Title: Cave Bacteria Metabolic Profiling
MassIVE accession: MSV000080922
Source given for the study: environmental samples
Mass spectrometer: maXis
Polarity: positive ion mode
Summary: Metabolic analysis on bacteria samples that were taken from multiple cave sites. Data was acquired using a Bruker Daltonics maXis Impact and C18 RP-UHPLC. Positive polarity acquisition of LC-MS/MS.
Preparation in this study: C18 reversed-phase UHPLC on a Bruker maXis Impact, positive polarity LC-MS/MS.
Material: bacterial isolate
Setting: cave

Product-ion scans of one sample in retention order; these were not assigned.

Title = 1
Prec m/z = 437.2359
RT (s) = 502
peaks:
(95.086 9%); (129.971 10%); (137.094 6%); (140.063 5%); (143.010 12%); (164.919 5%); (174.084 5%); (177.987 7%)
(184.890 11%); (186.922 5%); (190.099 7%); (196.174 6%); (202.995 6%); (213.095 6%); (215.149 8%); (217.042 8%)
(225.134 6%); (283.094 7%); (315.871 7%); (316.158 7%); (319.837 6%); (355.204 6%); (356.175 6%); (365.171 6%)
(373.127 8%); (381.261 7%); (382.939 6%); (384.119 6%); (393.258 6%); (396.259 5%); (414.792 7%); (434.365 9%)
(435.210 10%); (435.279 7%); (435.351 7%); (437.235 100%)

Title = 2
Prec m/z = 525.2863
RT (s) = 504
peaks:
(117.959 3%); (127.085 3%); (130.080 4%); (164.916 4%); (175.040 4%); (184.902 3%); (188.025 3%); (193.084 3%)
(197.951 3%); (203.916 4%); (215.061 3%); (234.944 3%); (242.038 4%); (247.161 3%); (252.869 4%); (257.116 3%)
(282.943 3%); (290.151 4%); (293.196 3%); (307.219 4%); (342.206 3%); (347.769 3%); (348.905 3%); (350.987 3%)
(364.074 3%); (365.186 3%); (373.249 3%); (393.049 3%); (401.989 3%); (408.295 3%); (413.315 4%); (440.847 3%)
(479.349 4%); (481.833 4%); (523.293 4%); (525.287 100%)

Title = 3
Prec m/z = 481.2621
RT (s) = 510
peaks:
(86.048 8%); (95.086 5%); (105.072 6%); (140.068 6%); (155.011 5%); (158.078 7%); (168.070 5%); (172.093 11%)
(173.099 5%); (178.064 4%); (183.969 6%); (184.895 5%); (185.885 5%); (186.879 4%); (196.009 5%); (207.005 5%)
(217.918 4%); (219.052 5%); (224.139 8%); (234.898 5%); (240.910 6%); (251.269 5%); (260.044 5%); (284.812 6%)
(297.322 5%); (321.171 5%); (341.210 5%); (383.141 6%); (391.135 5%); (397.142 5%); (407.817 5%); (423.467 5%)
(438.271 5%); (457.499 5%); (465.060 7%); (481.262 100%)

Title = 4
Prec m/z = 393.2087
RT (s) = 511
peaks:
(88.051 12%); (95.049 8%); (96.087 10%); (109.103 12%); (115.971 9%); (121.028 8%); (133.101 8%); (135.000 9%)
(140.002 8%); (149.021 11%); (150.847 13%); (152.151 8%); (155.011 8%); (158.078 8%); (158.919 11%); (159.122 12%)
(169.054 9%); (169.993 10%); (172.104 8%); (174.927 9%); (174.990 8%); (185.014 8%); (190.941 8%); (199.023 17%)
(214.970 8%); (219.058 8%); (233.966 8%); (247.962 8%); (254.132 11%); (294.982 8%); (295.115 8%); (301.753 9%)
(327.112 8%); (340.149 8%); (390.326 8%); (393.209 100%)

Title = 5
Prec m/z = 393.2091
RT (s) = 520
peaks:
(98.960 13%); (115.967 10%); (116.974 15%); (130.998 15%); (139.007 15%); (140.001 12%); (142.997 13%); (145.014 11%)
(149.023 28%); (150.974 10%); (153.017 12%); (158.995 14%); (170.997 16%); (173.010 29%); (174.990 59%); (176.986 10%)
(181.050 11%); (183.029 15%); (184.986 21%); (185.009 23%); (186.999 20%); (187.022 20%); (189.007 40%); (197.063 15%)
(199.007 21%); (199.026 21%); (201.040 13%); (207.068 11%); (213.039 13%); (225.039 10%); (313.169 28%); (331.172 14%)
(345.276 15%); (367.195 13%); (391.274 19%); (393.209 100%)

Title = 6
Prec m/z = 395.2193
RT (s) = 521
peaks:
(115.961 26%); (116.972 33%); (126.966 31%); (131.000 40%); (132.996 32%); (140.000 22%); (140.997 33%); (142.998 35%)
(145.016 35%); (153.021 29%); (156.978 41%); (157.015 23%); (158.994 53%); (160.990 22%); (161.013 25%); (167.037 42%)
(169.016 22%); (169.050 28%); (170.993 55%); (172.988 42%); (173.009 58%); (174.990 87%); (181.049 25%); (184.985 44%)
(185.012 44%); (187.008 24%); (189.007 61%); (191.000 41%); (199.027 50%); (203.020 24%); (209.082 36%); (309.132 22%)
(313.171 22%); (331.177 30%); (333.172 22%); (393.207 100%)

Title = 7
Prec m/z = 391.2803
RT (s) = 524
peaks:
(90.979 35%); (101.060 26%); (121.030 20%); (149.021 46%); (151.070 18%); (167.090 19%); (174.893 17%); (177.015 21%)
(184.061 20%); (186.113 31%); (191.148 21%); (199.032 20%); (203.190 18%); (206.045 20%); (219.939 18%); (222.008 18%)
(272.174 20%); (283.254 19%); (289.166 21%); (291.941 17%); (303.219 18%); (306.161 20%); (309.213 18%); (309.681 17%)
(311.194 21%); (325.256 20%); (328.963 18%); (331.216 20%); (345.270 24%); (346.155 19%); (348.300 21%); (351.252 19%)
(389.250 24%); (389.300 42%); (389.369 19%); (391.277 100%)

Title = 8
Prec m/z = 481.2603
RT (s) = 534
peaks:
(125.091 7%); (144.065 8%); (160.003 6%); (184.895 12%); (186.116 8%); (194.091 7%); (199.097 7%); (203.060 5%)
(211.019 5%); (220.089 5%); (240.109 6%); (249.109 7%); (265.852 8%); (289.156 6%); (291.758 7%); (298.856 6%)
(317.180 6%); (323.001 7%); (343.240 7%); (345.202 6%); (360.050 6%); (371.791 6%); (380.202 6%); (381.280 6%)
(381.336 7%); (393.360 7%); (433.333 7%); (433.921 8%); (438.201 6%); (439.150 6%); (461.432 6%); (462.422 9%)
(463.442 9%); (479.242 7%); (479.327 8%); (481.261 100%)

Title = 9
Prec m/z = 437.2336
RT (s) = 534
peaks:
(128.974 5%); (135.125 7%); (146.066 5%); (155.093 5%); (157.005 6%); (158.994 7%); (159.122 5%); (163.005 5%)
(165.161 5%); (167.077 6%); (170.076 6%); (173.012 5%); (184.887 13%); (193.165 5%); (211.152 5%); (227.122 5%)
(242.162 6%); (254.865 6%); (268.111 9%); (270.831 5%); (273.152 5%); (278.149 5%); (292.114 6%); (300.063 5%)
(300.136 6%); (307.868 5%); (342.794 5%); (351.177 5%); (359.181 6%); (389.231 6%); (390.289 6%); (396.247 6%)
(419.139 6%); (435.231 8%); (435.308 5%); (437.235 100%)

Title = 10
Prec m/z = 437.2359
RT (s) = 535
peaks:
(72.907 4%); (116.983 4%); (119.082 4%); (121.097 6%); (123.116 4%); (124.991 4%); (128.956 4%); (130.098 7%)
(142.089 6%); (143.005 5%); (149.131 5%); (151.153 4%); (152.996 5%); (162.999 4%); (171.039 5%); (173.005 6%)
(177.047 5%); (184.888 9%); (199.015 5%); (199.072 6%); (201.054 6%); (201.158 5%); (214.991 5%); (233.062 5%)
(249.109 5%); (255.042 5%); (256.989 5%); (278.122 5%); (303.163 4%); (305.150 5%); (320.264 5%); (346.773 5%)
(348.207 5%); (391.144 4%); (394.177 6%); (437.235 100%)

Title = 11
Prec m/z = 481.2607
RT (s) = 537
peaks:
(120.990 5%); (128.070 8%); (158.961 4%); (164.918 4%); (177.036 5%); (177.169 5%); (184.889 4%); (199.041 5%)
(207.175 5%); (214.956 4%); (228.223 5%); (240.088 3%); (249.065 5%); (254.103 10%); (254.925 4%); (258.866 3%)
(261.071 4%); (267.190 4%); (272.161 5%); (282.933 4%); (313.157 5%); (320.249 3%); (328.109 3%); (341.206 5%)
(343.207 4%); (379.655 5%); (401.790 4%); (413.267 4%); (421.364 3%); (433.354 4%); (435.363 4%); (478.296 4%)
(478.897 4%); (479.236 11%); (479.554 4%); (481.260 100%)

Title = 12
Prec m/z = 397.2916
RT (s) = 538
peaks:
(98.973 10%); (116.973 10%); (126.968 11%); (128.999 10%); (133.974 9%); (139.063 9%); (148.072 9%); (153.050 12%)
(155.016 10%); (156.043 9%); (156.978 10%); (157.010 10%); (160.084 10%); (167.036 10%); (170.993 24%); (174.992 21%)
(180.994 10%); (181.051 11%); (183.024 10%); (197.949 11%); (204.189 11%); (205.022 10%); (215.061 11%); (223.051 11%)
(237.125 10%); (239.054 12%); (266.956 9%); (269.936 20%); (279.025 11%); (293.942 12%); (296.931 10%); (311.307 10%)
(329.240 10%); (353.196 10%); (379.305 18%); (397.291 100%)

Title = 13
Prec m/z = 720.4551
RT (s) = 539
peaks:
(124.934 14%); (129.100 7%); (140.077 7%); (154.151 7%); (167.979 13%); (185.992 26%); (198.072 6%); (216.916 6%)
(234.798 6%); (263.111 6%); (266.131 7%); (281.021 7%); (287.195 10%); (299.194 19%); (299.260 7%); (322.198 7%)
(350.433 7%); (353.319 6%); (361.126 6%); (384.204 7%); (394.844 6%); (403.274 7%); (444.230 8%); (447.971 7%)
(464.975 6%); (466.229 13%); (467.242 10%); (478.240 14%); (535.471 26%); (577.213 7%); (603.250 7%); (639.472 8%)
(647.606 6%); (676.492 7%); (678.438 6%); (720.454 100%)

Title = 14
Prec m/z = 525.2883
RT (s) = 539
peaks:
(87.041 4%); (120.988 4%); (160.912 5%); (175.024 5%); (179.031 6%); (181.007 4%); (184.887 13%); (198.091 6%)
(249.107 8%); (249.153 6%); (254.094 5%); (261.148 4%); (270.929 5%); (288.919 6%); (293.887 4%); (307.185 6%)
(327.119 5%); (336.815 4%); (383.258 5%); (432.688 4%); (434.816 4%); (443.794 5%); (449.398 4%); (458.819 4%)
(465.009 5%); (465.271 4%); (483.335 5%); (496.831 5%); (505.321 4%); (522.603 4%); (523.273 9%); (523.336 5%)
(523.457 6%); (523.530 4%); (523.597 6%); (525.287 100%)

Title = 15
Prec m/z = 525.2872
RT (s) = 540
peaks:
(75.912 5%); (102.090 5%); (131.048 5%); (131.087 5%); (158.076 7%); (172.100 7%); (178.091 4%); (182.106 6%)
(182.997 5%); (184.885 10%); (184.949 7%); (190.900 4%); (232.889 5%); (237.067 4%); (247.102 5%); (249.037 7%)
(249.106 5%); (252.874 5%); (253.252 6%); (284.816 5%); (301.146 4%); (301.211 5%); (315.098 5%); (320.147 4%)
(320.883 6%); (335.714 6%); (351.122 6%); (381.330 5%); (385.269 10%); (393.254 5%); (394.734 7%); (435.351 5%)
(479.367 6%); (522.648 5%); (523.265 9%); (525.286 100%)

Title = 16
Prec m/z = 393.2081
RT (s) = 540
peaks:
(89.056 8%); (93.069 8%); (125.060 9%); (126.078 7%); (128.001 7%); (133.083 8%); (140.113 8%); (149.021 13%)
(155.036 8%); (158.960 9%); (164.929 8%); (172.089 8%); (173.011 12%); (174.990 15%); (181.053 8%); (184.891 7%)
(189.003 15%); (191.140 7%); (199.223 7%); (203.003 10%); (213.078 7%); (217.101 8%); (228.280 9%); (231.067 8%)
(253.072 7%); (292.869 8%); (295.816 7%); (327.212 9%); (347.333 7%); (348.156 7%); (350.318 11%); (382.286 10%)
(391.259 9%); (391.275 14%); (391.327 11%); (393.209 100%)

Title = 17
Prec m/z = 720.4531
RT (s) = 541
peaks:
(84.107 14%); (95.084 12%); (107.969 11%); (167.978 11%); (172.097 10%); (175.137 12%); (184.892 12%); (185.990 22%)
(201.062 10%); (208.222 11%); (238.145 12%); (262.763 10%); (269.068 10%); (287.191 10%); (300.198 19%); (300.263 9%)
(302.805 12%); (312.834 10%); (312.974 10%); (343.211 11%); (356.983 12%); (387.211 11%); (393.960 9%); (396.822 14%)
(401.204 16%); (413.202 12%); (427.219 11%); (431.763 12%); (435.191 15%); (447.715 10%); (466.234 11%); (516.265 11%)
(535.471 24%); (543.298 10%); (677.409 16%); (720.454 100%)

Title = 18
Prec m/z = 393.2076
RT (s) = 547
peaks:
(83.047 6%); (98.967 14%); (107.086 7%); (111.114 8%); (116.983 7%); (130.089 8%); (133.097 7%); (148.000 6%)
(148.988 6%); (149.024 21%); (150.038 7%); (158.080 8%); (159.004 6%); (161.023 6%); (164.120 7%); (165.105 6%)
(165.128 8%); (170.995 7%); (173.922 7%); (174.989 7%); (175.012 7%); (197.057 6%); (199.024 9%); (200.142 7%)
(209.918 7%); (221.117 8%); (234.232 9%); (249.090 6%); (251.162 6%); (295.163 8%); (313.171 12%); (323.152 8%)
(333.256 6%); (347.212 9%); (379.315 7%); (393.209 100%)

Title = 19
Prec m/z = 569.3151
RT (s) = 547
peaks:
(107.080 9%); (120.986 8%); (132.987 10%); (136.088 8%); (144.985 7%); (146.916 7%); (148.983 8%); (167.859 7%)
(173.081 8%); (176.033 9%); (223.173 8%); (231.109 9%); (235.969 9%); (239.241 8%); (241.124 8%); (244.049 8%)
(245.299 7%); (250.882 8%); (254.094 7%); (261.129 7%); (284.819 7%); (287.044 9%); (290.852 7%); (293.203 9%)
(311.297 7%); (329.248 8%); (337.114 11%); (347.992 7%); (418.342 10%); (442.276 8%); (455.360 8%); (507.137 7%)
(511.376 8%); (523.203 8%); (523.367 8%); (569.314 100%)

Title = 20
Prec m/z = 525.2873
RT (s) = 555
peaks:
(109.101 4%); (117.067 5%); (133.974 5%); (144.065 6%); (146.925 5%); (172.099 4%); (173.107 5%); (180.080 5%)
(184.886 4%); (184.979 4%); (223.057 4%); (242.951 4%); (244.186 4%); (252.875 4%); (301.136 5%); (343.218 4%)
(359.224 4%); (361.277 4%); (366.041 4%); (383.242 4%); (387.247 4%); (388.749 4%); (404.204 4%); (405.348 4%)
(411.829 4%); (455.393 5%); (477.324 4%); (483.230 4%); (483.335 4%); (484.030 4%); (502.452 4%); (522.601 7%)
(523.274 8%); (523.464 7%); (523.597 7%); (525.288 100%)

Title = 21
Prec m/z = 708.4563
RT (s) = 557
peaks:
(107.115 7%); (124.940 8%); (125.134 5%); (129.003 5%); (144.887 5%); (151.145 5%); (164.013 6%); (167.979 9%)
(169.051 5%); (172.095 8%); (176.989 6%); (185.991 8%); (223.134 6%); (227.029 6%); (265.214 5%); (287.194 12%)
(288.190 8%); (301.214 5%); (387.188 8%); (401.205 14%); (402.225 5%); (423.192 13%); (444.241 11%); (466.228 12%)
(466.300 5%); (467.225 7%); (468.238 7%); (516.332 5%); (523.470 15%); (662.415 5%); (665.398 11%); (685.887 5%)
(704.788 7%); (705.775 6%); (705.821 8%); (708.452 100%)

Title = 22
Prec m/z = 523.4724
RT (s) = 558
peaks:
(101.943 58%); (107.082 100%); (138.054 77%); (159.082 60%); (159.112 56%); (165.023 85%); (167.121 58%); (175.127 60%)
(199.010 59%); (207.165 66%); (210.091 70%); (215.890 66%); (240.920 72%); (245.150 57%); (252.127 63%); (256.941 60%)
(273.951 64%); (280.943 60%); (284.963 72%); (288.973 56%); (297.257 64%); (310.990 60%); (328.012 66%); (331.278 75%)
(338.983 59%); (363.312 66%); (405.120 61%); (423.112 60%); (425.817 60%); (431.376 72%); (434.779 66%); (479.217 57%)
(486.329 58%); (521.283 64%); (521.370 80%); (523.471 73%)

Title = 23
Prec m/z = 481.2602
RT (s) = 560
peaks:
(81.066 6%); (91.052 6%); (140.066 11%); (149.129 4%); (163.121 5%); (165.171 5%); (169.041 6%); (172.103 6%)
(174.985 6%); (178.895 5%); (183.115 6%); (184.892 5%); (200.068 5%); (229.158 5%); (244.145 5%); (245.206 5%)
(251.090 4%); (251.181 5%); (254.050 5%); (258.070 7%); (262.183 5%); (284.825 5%); (292.108 5%); (317.952 6%)
(359.285 5%); (391.147 4%); (391.352 5%); (395.057 6%); (419.404 5%); (420.417 6%); (435.186 6%); (436.214 5%)
(437.327 5%); (457.342 5%); (479.241 7%); (481.263 100%)

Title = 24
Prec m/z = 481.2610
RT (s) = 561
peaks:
(85.107 7%); (105.053 5%); (109.137 5%); (110.058 4%); (113.135 5%); (125.102 5%); (140.068 5%); (149.090 5%)
(157.057 4%); (162.089 5%); (165.125 5%); (171.120 4%); (213.043 5%); (235.109 4%); (240.941 4%); (251.049 5%)
(252.180 5%); (259.128 4%); (261.219 4%); (268.113 5%); (293.148 4%); (322.280 4%); (329.172 4%); (348.196 4%)
(387.308 5%); (392.402 4%); (393.206 5%); (415.192 4%); (425.363 5%); (432.357 7%); (435.106 6%); (462.419 4%)
(476.403 5%); (478.354 4%); (479.242 6%); (481.260 100%)

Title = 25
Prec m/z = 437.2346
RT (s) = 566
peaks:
(105.033 4%); (109.062 4%); (121.010 4%); (132.161 5%); (137.136 4%); (149.024 4%); (158.073 3%); (159.938 3%)
(162.054 5%); (162.992 4%); (164.023 4%); (164.926 4%); (165.158 3%); (172.102 4%); (184.886 9%); (196.999 5%)
(199.094 4%); (214.260 3%); (221.200 3%); (243.215 4%); (263.198 3%); (271.168 4%); (271.316 4%); (276.282 4%)
(287.084 3%); (333.663 4%); (347.214 4%); (354.137 4%); (367.263 4%); (371.259 4%); (392.958 4%); (399.288 3%)
(430.726 4%); (434.329 3%); (435.314 4%); (437.235 100%)

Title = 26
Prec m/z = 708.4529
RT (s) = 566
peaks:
(149.095 5%); (158.964 7%); (167.978 34%); (172.094 5%); (176.990 5%); (185.990 8%); (191.106 4%); (209.121 5%)
(226.034 5%); (237.152 5%); (264.930 4%); (287.197 11%); (296.082 5%); (313.273 5%); (361.307 4%); (367.923 4%)
(379.233 5%); (387.196 5%); (401.207 12%); (409.186 5%); (424.204 4%); (442.727 5%); (450.777 5%); (452.216 7%)
(453.241 4%); (466.226 16%); (467.241 5%); (500.258 4%); (523.469 24%); (524.475 8%); (689.484 5%); (698.328 4%)
(705.479 5%); (705.797 8%); (706.483 10%); (708.453 100%)

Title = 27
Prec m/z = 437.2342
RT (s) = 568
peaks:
(101.060 7%); (121.097 6%); (141.091 5%); (141.145 6%); (158.083 7%); (168.016 6%); (171.107 6%); (184.891 8%)
(186.113 6%); (200.083 6%); (207.073 6%); (212.139 6%); (222.025 6%); (227.038 6%); (241.096 7%); (258.262 6%)
(267.112 5%); (297.099 5%); (299.079 5%); (320.264 6%); (324.210 5%); (331.314 6%); (333.336 5%); (350.143 7%)
(352.191 5%); (357.170 6%); (388.412 6%); (390.389 5%); (401.276 5%); (412.237 6%); (412.354 6%); (417.151 6%)
(421.376 6%); (435.219 8%); (435.301 9%); (437.232 100%)

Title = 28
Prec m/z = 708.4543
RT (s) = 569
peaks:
(89.086 5%); (109.097 6%); (124.937 5%); (142.947 5%); (167.979 32%); (185.989 17%); (186.991 5%); (190.124 5%)
(198.973 7%); (226.023 4%); (231.097 5%); (273.180 4%); (278.205 5%); (291.242 4%); (301.213 5%); (341.019 6%)
(347.269 6%); (387.185 8%); (401.207 13%); (401.284 7%); (403.210 5%); (403.781 4%); (423.186 9%); (439.200 5%)
(452.222 8%); (466.235 12%); (480.329 5%); (509.391 4%); (513.360 5%); (523.472 22%); (535.468 5%); (657.767 4%)
(665.395 12%); (665.423 6%); (705.795 6%); (708.452 100%)

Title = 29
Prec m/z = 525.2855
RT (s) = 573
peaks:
(116.108 4%); (130.157 4%); (140.155 4%); (161.018 4%); (164.920 4%); (172.095 6%); (179.140 4%); (180.898 4%)
(184.889 7%); (187.088 4%); (188.027 4%); (195.070 4%); (231.136 3%); (242.936 3%); (252.970 5%); (266.965 4%)
(273.142 4%); (283.251 4%); (301.187 4%); (312.169 4%); (331.234 4%); (361.088 5%); (365.350 4%); (374.368 7%)
(389.337 4%); (398.161 3%); (413.279 4%); (441.294 3%); (462.159 5%); (477.436 6%); (479.271 4%); (479.349 4%)
(486.346 4%); (522.597 3%); (523.330 4%); (525.288 100%)

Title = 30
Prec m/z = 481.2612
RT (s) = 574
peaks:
(101.060 5%); (105.066 4%); (133.111 5%); (158.085 6%); (172.096 8%); (177.026 6%); (178.048 5%); (184.891 8%)
(186.113 5%); (186.939 5%); (187.205 4%); (217.086 5%); (222.099 5%); (233.229 5%); (240.091 4%); (241.081 4%)
(247.136 4%); (254.101 5%); (273.109 5%); (287.778 4%); (301.145 5%); (316.207 4%); (325.256 4%); (332.389 7%)
(344.229 6%); (346.085 4%); (389.859 4%); (418.382 5%); (422.306 4%); (434.285 4%); (435.990 4%); (443.409 6%)
(478.355 6%); (479.251 10%); (479.427 7%); (481.262 100%)

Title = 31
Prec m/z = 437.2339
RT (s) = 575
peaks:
(97.101 5%); (98.982 5%); (107.086 5%); (109.101 6%); (115.052 4%); (119.089 4%); (146.093 4%); (151.086 4%)
(164.921 5%); (172.092 6%); (173.107 4%); (184.888 11%); (185.130 5%); (185.888 4%); (186.219 4%); (197.029 4%)
(201.138 4%); (206.893 4%); (231.175 4%); (235.212 4%); (237.945 4%); (241.080 4%); (242.289 4%); (271.330 4%)
(330.240 4%); (347.169 4%); (367.385 5%); (378.409 5%); (389.266 4%); (391.349 5%); (419.392 4%); (421.310 5%)
(434.343 4%); (435.223 5%); (435.272 4%); (437.236 100%)

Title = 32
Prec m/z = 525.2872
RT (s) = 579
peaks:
(80.948 5%); (101.058 4%); (110.092 4%); (121.115 4%); (122.106 5%); (148.997 7%); (159.983 4%); (162.997 6%)
(170.118 4%); (173.104 4%); (175.077 4%); (184.884 11%); (190.904 4%); (209.098 4%); (252.872 4%); (257.062 4%)
(263.266 4%); (275.279 4%); (298.931 4%); (305.261 4%); (331.296 4%); (374.214 4%); (381.245 4%); (387.375 4%)
(408.805 4%); (418.264 5%); (423.357 4%); (425.294 4%); (433.284 4%); (445.412 5%); (459.419 4%); (495.830 4%)
(499.489 4%); (522.593 6%); (523.389 4%); (525.286 100%)

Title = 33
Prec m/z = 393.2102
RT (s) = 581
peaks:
(79.879 10%); (82.944 8%); (87.043 9%); (101.060 11%); (109.099 8%); (120.984 8%); (121.034 13%); (123.109 9%)
(125.029 9%); (135.116 10%); (149.022 35%); (150.025 10%); (158.080 9%); (158.960 9%); (167.031 8%); (175.087 8%)
(177.158 12%); (184.891 14%); (186.113 9%); (187.124 8%); (189.002 9%); (204.084 13%); (205.153 9%); (209.210 8%)
(231.136 8%); (251.165 11%); (267.258 8%); (278.281 8%); (326.142 8%); (335.331 8%); (345.274 12%); (347.218 8%)
(349.191 8%); (391.230 8%); (391.313 15%); (393.209 100%)

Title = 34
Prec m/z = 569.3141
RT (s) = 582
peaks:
(82.942 7%); (90.976 8%); (95.084 8%); (101.072 7%); (126.977 7%); (158.098 9%); (158.964 8%); (162.997 7%)
(164.925 8%); (169.098 8%); (172.097 7%); (173.050 9%); (175.011 6%); (177.052 6%); (184.886 20%); (186.113 8%)
(186.141 9%); (240.236 12%); (263.176 10%); (264.276 6%); (269.864 6%); (276.140 6%); (284.805 9%); (299.176 7%)
(302.136 8%); (311.302 8%); (312.152 6%); (335.215 7%); (343.328 9%); (345.191 7%); (400.731 9%); (431.230 7%)
(437.236 6%); (530.526 10%); (567.308 8%); (569.313 100%)

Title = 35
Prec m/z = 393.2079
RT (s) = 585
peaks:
(50.941 9%); (90.978 10%); (95.087 8%); (98.981 6%); (99.078 8%); (101.072 7%); (135.113 7%); (137.047 7%)
(147.125 7%); (150.024 7%); (152.996 8%); (158.080 8%); (158.964 10%); (172.099 7%); (177.007 7%); (181.154 7%)
(184.891 7%); (185.017 7%); (186.116 8%); (192.072 8%); (193.151 7%); (203.020 7%); (237.119 7%); (238.078 7%)
(251.241 8%); (254.135 7%); (255.087 7%); (259.116 9%); (308.908 8%); (359.360 7%); (377.343 8%); (390.338 8%)
(391.196 10%); (391.264 8%); (391.303 9%); (393.209 100%)

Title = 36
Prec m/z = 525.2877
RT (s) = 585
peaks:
(80.945 5%); (111.123 11%); (142.950 7%); (144.063 7%); (153.062 6%); (159.042 5%); (161.137 6%); (162.011 5%)
(164.921 5%); (167.108 5%); (168.907 6%); (172.099 5%); (173.097 5%); (184.891 6%); (189.128 5%); (190.905 5%)
(197.136 6%); (210.916 5%); (231.091 5%); (249.105 6%); (252.974 6%); (293.206 5%); (332.302 7%); (344.803 5%)
(351.077 6%); (367.793 7%); (381.055 6%); (387.273 6%); (399.189 5%); (404.065 5%); (453.360 6%); (481.275 7%)
(481.462 5%); (498.148 6%); (523.311 5%); (525.290 100%)

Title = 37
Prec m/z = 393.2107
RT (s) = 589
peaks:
(82.944 6%); (90.978 7%); (101.062 7%); (120.986 6%); (121.030 7%); (123.092 6%); (123.120 9%); (136.115 7%)
(149.025 22%); (150.022 7%); (151.111 7%); (158.080 6%); (158.964 6%); (159.083 11%); (170.185 6%); (170.976 8%)
(173.102 6%); (181.059 7%); (184.886 11%); (187.110 6%); (195.120 6%); (204.146 6%); (221.948 6%); (226.069 9%)
(236.137 7%); (257.240 6%); (289.704 7%); (307.164 6%); (307.885 6%); (322.908 6%); (332.215 6%); (348.326 7%)
(374.279 6%); (391.190 14%); (391.251 8%); (393.210 100%)

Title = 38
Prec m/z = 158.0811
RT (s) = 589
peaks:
(80.042 10%); (86.064 8%); (97.935 9%); (104.048 9%); (113.082 11%); (128.059 11%); (129.066 9%); (130.083 19%)
(143.076 10%); (144.077 6%); (145.071 9%); (154.062 11%); (155.071 20%); (155.844 8%); (155.953 11%); (156.080 100%)

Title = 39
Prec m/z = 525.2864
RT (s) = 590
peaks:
(63.923 8%); (98.985 6%); (149.095 7%); (164.916 6%); (167.136 8%); (168.078 8%); (172.050 9%); (172.096 7%)
(182.898 6%); (184.888 13%); (190.900 6%); (201.133 6%); (203.105 8%); (206.890 6%); (226.951 7%); (261.106 8%)
(268.068 6%); (269.110 6%); (279.181 6%); (285.850 8%); (286.142 8%); (288.798 6%); (333.249 6%); (397.308 7%)
(413.376 7%); (430.285 6%); (437.244 6%); (437.810 7%); (439.304 6%); (459.803 7%); (481.323 6%); (522.393 6%)
(522.593 10%); (523.270 15%); (523.596 8%); (525.287 100%)

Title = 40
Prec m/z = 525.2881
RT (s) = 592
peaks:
(109.070 6%); (109.097 8%); (130.085 7%); (132.982 6%); (133.984 6%); (150.133 7%); (162.999 5%); (167.013 6%)
(173.095 5%); (184.884 6%); (190.127 6%); (193.007 7%); (217.045 7%); (217.076 6%); (217.930 7%); (226.955 8%)
(231.211 7%); (240.155 5%); (244.102 6%); (249.125 7%); (252.870 10%); (255.055 6%); (269.107 8%); (281.137 8%)
(311.243 7%); (344.906 8%); (357.196 6%); (358.102 7%); (403.358 6%); (411.333 6%); (456.346 5%); (469.370 6%)
(483.368 7%); (523.276 6%); (523.365 10%); (525.287 100%)
